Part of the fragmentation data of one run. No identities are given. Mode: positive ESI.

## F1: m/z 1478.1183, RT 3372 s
692.7240 35
717.7660 15
718.6719 100
732.7434 10
734.7410 11
744.7094 8
760.7401 64
774.7787 8
786.6887 26
1419.2227 9

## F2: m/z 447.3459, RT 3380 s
85.0676 20
99.0765 18
141.0631 79
148.9666 8
289.1108 100
307.2051 32
429.4751 4
431.1199 4

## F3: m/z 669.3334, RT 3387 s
277.2606 13
295.2576 95
340.0949 42
650.6957 6
652.2532 100

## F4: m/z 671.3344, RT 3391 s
295.3302 48
296.3602 15
340.0840 8
341.0604 8
342.2163 11
652.2552 4
653.0554 6
654.3629 100

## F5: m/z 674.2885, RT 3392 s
296.3436 4
311.3859 36
364.3224 100
615.7789 3
655.7990 9
656.7072 31
657.5983 9

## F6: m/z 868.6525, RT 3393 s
683.7389 30
685.6706 5
808.7872 3
809.6616 16
810.6983 100
850.7617 6

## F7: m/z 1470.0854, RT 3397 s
363.3059 7
603.5731 100
726.5846 46
734.7690 19
735.8400 42
736.7957 9
744.6801 94
751.8316 8
919.5940 6
1097.8511 9

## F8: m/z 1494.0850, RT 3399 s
732.6619 31
733.7310 49
734.6639 77
746.6791 10
748.7583 13
760.6860 100
761.7379 28
774.8037 15
775.7927 13
1435.2740 9

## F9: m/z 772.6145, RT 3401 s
183.9844 100
184.9846 20
185.9952 4
414.2905 4
631.5795 13
649.5973 6
729.5423 74

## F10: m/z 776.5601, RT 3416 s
183.9927 51
185.0062 10
364.3142 7
387.3496 30
390.3118 100
413.3577 4
416.3599 5
418.3735 16
591.7958 7
758.6638 17

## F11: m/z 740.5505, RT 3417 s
361.2913 15
362.3078 27
363.3109 18
378.3329 69
379.3012 96
380.2890 50
599.6213 19
681.5641 100
721.6835 6
722.6098 27

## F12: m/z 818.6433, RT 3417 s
124.9998 3
146.9817 14
164.0081 3
184.0732 100
613.5546 6
635.5365 10
677.5406 7
759.5281 10

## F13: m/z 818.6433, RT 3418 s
183.9933 9
619.7761 3
633.7221 42
635.6471 4
677.6811 28
759.6630 100
760.7495 5
775.6528 11

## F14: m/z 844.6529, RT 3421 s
184.0310 4
659.6651 100
703.7133 21
784.7191 3
785.6153 16
786.6765 45

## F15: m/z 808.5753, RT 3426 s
146.9819 33
184.0734 100
603.5348 19
625.5165 56
626.5208 3
749.5089 28
808.5831 14

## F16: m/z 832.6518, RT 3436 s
146.9818 23
184.0732 100
341.3053 5
627.5352 7
649.5161 54
773.5082 9

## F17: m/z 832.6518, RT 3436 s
184.0280 7
633.6340 7
647.6742 3
649.6570 17
772.7369 4
773.6090 100
774.6699 14
789.6024 3

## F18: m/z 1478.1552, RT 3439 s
718.6938 89
719.7078 47
732.7742 11
733.8385 8
734.7052 15
744.7972 14
745.8298 9
760.6775 100
761.7171 53
774.7689 15

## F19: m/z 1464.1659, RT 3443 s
718.7241 23
719.7932 30
720.7393 100
734.7429 11
744.7267 84
745.7413 29
746.7570 12
758.7249 12
927.7893 11
1405.2382 7

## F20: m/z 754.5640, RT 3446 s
364.2947 79
365.2805 100
366.2554 44
389.3339 25
390.3187 49
391.3179 36
613.6199 17
695.5712 8
735.6470 8
736.6279 35

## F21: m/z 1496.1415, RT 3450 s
178.9396 6
184.0735 100
185.0767 15
405.9806 6
419.4876 6
681.7460 6
748.3066 6
957.4026 6
1049.7316 6
1324.3939 6

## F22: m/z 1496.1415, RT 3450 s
720.6986 75
721.7393 100
722.8134 21
735.7433 12
774.7435 66
775.8154 78
776.7706 25
789.8166 15
957.9060 10
958.7959 14

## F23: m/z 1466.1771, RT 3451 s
720.7038 100
721.6863 96
722.6719 27
734.6799 11
735.6876 11
744.6750 45
745.6977 58
746.7112 50
759.6758 13
760.7789 9

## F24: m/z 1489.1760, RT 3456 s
720.7411 9
744.7642 100
745.7515 70
746.7422 89
758.7605 17
759.7646 9
760.8633 11
770.7385 10
927.7584 10
1431.2595 6

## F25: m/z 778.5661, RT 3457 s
385.3304 20
386.3124 34
387.3138 18
389.3631 23
390.2957 61
392.3181 79
393.3361 100
394.3263 39
759.6705 18
760.6514 35

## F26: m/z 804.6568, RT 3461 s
93.0695 3
95.0852 7
102.0546 5
109.1005 4
124.9995 7
146.9810 3
184.0732 100
185.0772 21
186.0775 17
605.5493 9

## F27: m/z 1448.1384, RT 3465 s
364.2993 4
603.6779 7
604.7657 11
605.7279 5
703.7745 5
744.7010 9
745.7742 28
746.7172 100
770.8290 3

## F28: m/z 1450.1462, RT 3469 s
704.8181 10
718.7190 5
744.7078 7
745.6895 6
746.8064 69
747.7789 100
748.7947 91
885.7473 6
929.7682 5
1391.2852 7

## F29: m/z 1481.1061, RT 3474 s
720.7034 84
721.7124 45
733.8522 17
734.7091 58
735.6290 36
746.7189 100
747.6851 70
748.7439 25
760.7217 59
761.7124 37

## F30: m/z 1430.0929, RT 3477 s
339.4154 22
364.2932 25
390.3337 43
561.6389 11
587.6478 20
702.6506 62
726.6652 7
728.0870 17
728.7057 100
950.8735 45

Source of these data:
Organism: Homo sapiens
Acquired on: LTQ Orbitrap Velos
Treatment: mock infection
Method: lipidomics, positive mode
Time: 0 hours
Material: Calu-3 2B4 cells
Project: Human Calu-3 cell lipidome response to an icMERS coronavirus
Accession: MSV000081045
